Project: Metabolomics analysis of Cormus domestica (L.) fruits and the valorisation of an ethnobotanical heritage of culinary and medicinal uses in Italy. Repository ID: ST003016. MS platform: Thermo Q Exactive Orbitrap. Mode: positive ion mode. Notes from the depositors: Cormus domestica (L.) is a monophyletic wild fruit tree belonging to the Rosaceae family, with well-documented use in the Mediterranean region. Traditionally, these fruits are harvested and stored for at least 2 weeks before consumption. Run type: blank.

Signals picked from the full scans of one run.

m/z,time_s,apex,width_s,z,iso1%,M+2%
133.065,564,3.3e5,3,-,-,-
291.115,564,3.1e5,2,-,-,-
176.119,564,2.9e5,2,-,-,-
345.193,564,2.8e5,2,-,-,-
251.200,564,7.8e5,3,-,-,-
207.174,564,3.3e5,23,-,-,-
273.182,564,1.6e6,3,1,15,-
351.214,564,3.0e5,24,-,-,-
255.243,565,1.6e6,3,1,17,-
277.225,565,8.2e5,2,-,-,-
143.070,565,2.9e5,4,-,-,-
262.916,565,2.9e5,146,-,-,-
251.164,565,1.3e6,3,-,-,-
137.060,565,6.6e5,3,-,-,-
340.261,565,4.3e5,2,-,-,-
214.216,566,4.5e5,2,-,-,-
311.219,566,3.1e5,6,-,-,-
299.219,566,5.2e5,3,-,-,-
145.049,566,2.0e6,21,-,-,-
310.201,566,1.0e6,2,-,-,-
191.143,566,8.7e5,3,-,-,-
407.204,566,7.3e5,3,-,-,-
347.134,566,3.2e5,2,-,-,-
239.198,566,3.2e5,17,-,-,-
369.128,567,1.5e6,2,1,16,-
363.111,567,1.5e6,3,-,-,-
93.055,567,1.1e6,283,-,-,-
223.096,567,9.1e5,2,-,-,-
135.080,567,9.1e5,3,-,-,-
253.177,567,7.0e5,4,-,-,-
352.248,567,6.3e5,2,-,-,-
387.078,567,6.3e5,3,-,-,-
172.988,567,5.8e5,15,-,-,-
395.138,567,5.6e5,2,-,-,-
160.124,567,4.8e5,2,-,-,-
75.284,567,4.6e5,2,-,-,-
389.075,567,4.1e5,2,-,-,-
350.254,567,4.0e5,23,-,-,-
118.077,567,3.6e5,2,-,-,-
152.008,567,2.8e5,40,-,-,-
459.329,567,2.7e5,6,-,-,-
121.028,567,6.6e5,2,-,-,-
379.083,567,5.2e5,2,-,-,-
481.204,567,3.8e5,2,-,-,-
307.204,567,3.5e5,2,-,-,-
357.165,567,3.5e5,2,-,-,-
207.138,567,3.2e5,2,-,-,-
160.120,567,2.8e5,2,-,-,-
569.381,567,3.7e5,1,-,-,-
286.274,568,3.9e5,3,-,-,-
321.204,568,2.6e5,19,-,-,-
258.279,568,1.5e6,3,1,18,-
365.229,568,5.5e5,9,-,-,-
415.303,568,3.4e5,7,-,-,-
211.109,569,1.4e6,4,-,-,-
291.193,569,1.1e6,4,-,-,-
358.200,569,3.8e5,2,-,-,-
155.047,569,3.6e5,6,-,-,-
98.984,569,1.9e6,4,-,-,-
131.010,569,4.0e5,3,-,-,-
91.054,569,3.9e5,3,-,-,-
305.128,569,2.7e5,2,-,-,-
351.099,569,1.5e6,2,1,18,-
329.316,569,7.2e5,3,-,-,-
326.245,570,2.6e6,3,1,21,-
340.261,570,9.8e5,3,1,38,-
312.230,570,9.0e5,3,1,24,-
271.220,570,1.4e6,3,1,18,-
204.142,570,3.1e5,2,-,-,-
295.167,570,1.7e6,3,-,-,-
315.156,570,7.0e5,2,-,-,-
683.319,570,3.8e5,2,-,-,-
141.958,571,2.4e6,23,-,-,-
567.306,571,7.8e5,2,-,-,-
413.287,571,4.8e5,3,-,-,-
613.277,571,3.6e5,2,-,-,-
337.235,571,9.4e5,3,-,-,-
273.159,571,4.0e5,3,-,-,-
143.070,571,3.3e5,2,-,-,-
297.146,571,3.1e5,2,-,-,-
153.127,571,2.9e5,11,-,-,-
559.324,571,1.0e6,2,1,39,-
395.138,571,8.2e5,3,-,-,-
389.075,571,7.5e5,3,-,-,-
379.160,571,4.7e5,2,-,-,-
256.263,571,3.6e5,16,-,-,-
261.221,571,3.3e5,2,-,-,-
110.060,571,3.3e5,4,-,-,-
297.049,571,3.1e5,9,-,-,-
138.055,571,3.0e5,40,-,-,-
290.986,571,2.8e5,6,-,-,-
310.235,572,2.5e6,3,1,18,-
369.128,572,2.4e6,3,1,21,-
121.028,572,1.6e6,2,-,-,-
387.078,572,1.5e6,3,-,-,-
288.253,572,1.3e6,2,-,-,-
379.083,572,1.1e6,3,-,-,-
352.248,572,8.9e5,3,-,-,-
75.284,572,7.3e5,3,-,-,-
243.135,572,6.9e5,3,-,-,-
481.204,572,6.4e5,3,-,-,-
347.133,572,5.6e5,3,-,-,-
391.073,572,5.2e5,3,-,-,-
257.211,572,4.2e5,10,-,-,-
284.294,572,3.9e5,3,-,-,-
366.227,572,2.7e5,2,-,-,-
310.201,572,2.0e6,3,1,16,-
374.326,572,8.4e5,3,-,-,-
407.204,572,7.8e5,3,-,-,-
143.033,572,3.9e5,9,-,-,-
437.115,572,3.5e5,2,-,-,-
265.177,572,9.4e5,3,-,-,-
288.989,572,4.5e5,280,-,-,-
195.065,572,4.5e5,12,-,-,-
225.185,572,3.6e5,3,-,-,-
381.084,572,3.4e5,2,-,-,-
385.292,572,3.3e5,7,-,-,-
127.075,572,2.8e5,2,-,-,-
191.179,573,1.4e6,3,-,-,-
268.227,573,8.0e5,2,-,-,-
277.214,573,7.6e5,6,-,-,-
551.334,573,7.4e5,2,-,-,-
233.190,573,3.9e5,2,-,-,-
225.091,573,3.6e5,3,-,-,-
310.274,573,5.2e5,2,-,-,-
115.039,573,3.9e5,23,-,-,-
195.174,573,3.4e5,3,-,-,-
351.214,573,3.4e5,8,-,-,-
177.164,573,3.0e5,3,-,-,-
351.090,573,2.8e5,13,-,-,-
296.259,573,4.3e5,3,-,-,-
299.219,573,4.0e5,4,-,-,-
281.247,573,2.9e5,5,-,-,-
249.157,573,2.8e5,39,-,-,-
339.250,573,8.5e5,3,-,-,-
339.214,573,4.2e5,7,-,-,-
301.155,575,3.0e5,3,-,-,-
279.193,575,9.9e5,20,-,-,-
293.245,575,3.0e5,5,-,-,-
143.033,575,4.3e5,5,-,-,-
343.245,575,2.9e5,2,-,-,-
104.963,575,2.7e5,13,-,-,-
378.248,576,8.9e5,3,-,-,-
337.177,576,7.9e5,2,-,-,-
315.195,576,7.3e5,3,-,-,-
420.295,576,4.1e5,3,-,-,-
259.154,576,3.8e5,3,-,-,-
395.240,576,3.0e5,24,-,-,-
274.188,576,1.8e6,3,-,-,-
318.242,576,7.1e5,3,-,-,-
399.178,576,6.4e5,3,-,-,-
225.182,576,3.6e5,3,-,-,-
332.258,576,9.0e5,3,-,-,-
311.140,576,4.6e5,2,-,-,-
271.190,577,4.6e5,3,-,-,-
288.217,577,3.4e5,1,-,-,-
127.075,577,2.8e5,7,-,-,-
222.183,577,2.1e6,3,1,13,-
291.193,577,1.6e6,3,1,20,-
267.193,577,5.8e5,3,-,-,-
377.230,577,4.9e5,6,-,-,-
223.205,577,2.8e5,2,-,-,-
285.242,578,1.9e6,3,1,17,-
271.227,578,9.3e5,3,-,-,-
247.226,578,2.7e5,9,-,-,-
270.212,579,3.0e5,9,-,-,-
381.225,579,2.8e5,4,-,-,-
149.018,580,4.6e5,2,-,-,-
307.188,580,2.7e5,17,-,-,-
182.041,580,2.6e5,11,-,-,-
333.203,580,2.9e5,4,-,-,-
287.198,580,1.7e6,3,1,18,-
212.143,580,5.0e5,3,-,-,-
191.179,580,2.9e5,3,-,-,-
265.216,581,5.5e5,3,-,-,-
314.186,581,4.8e5,3,-,-,-
292.204,581,2.9e5,2,-,-,-
297.204,581,2.8e5,10,-,-,-
275.198,581,8.4e5,4,-,-,-
421.232,581,5.0e5,2,-,-,-
149.006,582,5.2e5,75,-,-,-
303.169,582,2.4e6,2,1,16,-
98.984,582,3.8e5,4,-,-,-
340.261,582,3.2e5,2,-,-,-
235.166,582,1.3e6,3,-,-,-
281.187,582,1.2e6,2,-,-,-
213.185,582,3.5e5,3,-,-,-
174.131,582,2.8e5,12,-,-,-
320.256,583,2.8e5,3,-,-,-
225.182,583,5.7e5,3,-,-,-
265.177,583,1.3e6,3,-,-,-
339.250,583,5.8e5,3,-,-,-
425.287,584,6.4e5,3,-,-,-
145.049,584,1.7e6,59,-,-,-
326.378,584,1.2e6,3,1,25,-
279.229,585,6.4e5,8,-,-,-
214.216,585,5.1e5,3,-,-,-
236.198,585,2.7e5,2,-,-,-
143.034,585,3.5e5,11,-,-,-
199.094,585,2.6e5,18,-,-,-
